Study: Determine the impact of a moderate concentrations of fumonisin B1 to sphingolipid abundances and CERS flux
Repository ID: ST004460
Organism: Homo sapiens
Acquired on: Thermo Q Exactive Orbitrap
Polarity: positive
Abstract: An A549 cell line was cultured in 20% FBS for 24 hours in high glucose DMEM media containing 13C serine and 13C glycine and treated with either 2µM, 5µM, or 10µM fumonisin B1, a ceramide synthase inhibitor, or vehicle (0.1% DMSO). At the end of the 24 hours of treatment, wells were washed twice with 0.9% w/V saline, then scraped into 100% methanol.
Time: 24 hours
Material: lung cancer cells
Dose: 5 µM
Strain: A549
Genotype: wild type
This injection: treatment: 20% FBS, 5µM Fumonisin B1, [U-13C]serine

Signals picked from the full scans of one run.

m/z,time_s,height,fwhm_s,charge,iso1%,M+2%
488.326,406,2.3e5,5,1,18,-
444.300,406,2.1e5,5,1,22,-
355.285,406,1.5e5,13,1,19,-
532.352,406,1.5e5,5,1,23,-
287.222,407,5.1e5,6,1,18,-
304.248,407,4.9e5,6,1,16,-
337.157,407,1.4e5,5,1,26,-
297.164,408,8.5e5,6,1,24,-
397.332,408,3.6e5,13,1,24,-
459.266,408,2.3e5,5,1,29,-
332.201,408,1.9e5,5,1,26,-
414.358,408,4.2e5,13,1,27,-
310.238,409,2.2e5,5,1,21,-
527.309,409,1.5e5,5,1,22,-
267.175,409,1.5e5,4,1,23,-
366.322,409,5.3e5,5,1,19,-
644.495,409,4.4e5,6,1,31,-
349.295,409,1.8e5,5,1,19,-
502.374,409,1.8e5,7,1,26,-
452.278,410,2.5e5,8,1,24,11
445.309,410,2.0e5,5,-,-,-
517.330,410,1.8e5,5,-,-,-
400.343,410,1.5e5,8,1,24,-
363.197,411,7.7e5,7,1,19,6
385.179,411,3.4e5,7,1,21,-
301.216,411,3.0e5,7,1,22,-
269.190,411,1.8e5,10,1,21,-
299.201,413,9.6e5,6,-,-,-
600.469,413,6.4e5,5,1,28,4
316.227,413,2.9e5,6,1,22,-
416.337,413,1.6e5,13,1,25,-
309.279,413,3.0e5,6,1,18,-
316.285,414,3.6e5,6,1,18,-
348.275,414,2.7e5,6,1,19,-
326.378,414,2.1e5,6,1,19,-
300.204,414,2.0e5,6,-,-,-
322.295,415,4.7e5,5,1,13,-
305.269,415,3.3e5,5,1,17,-
544.340,415,2.1e5,5,1,31,-
509.338,415,5.3e5,5,1,22,-
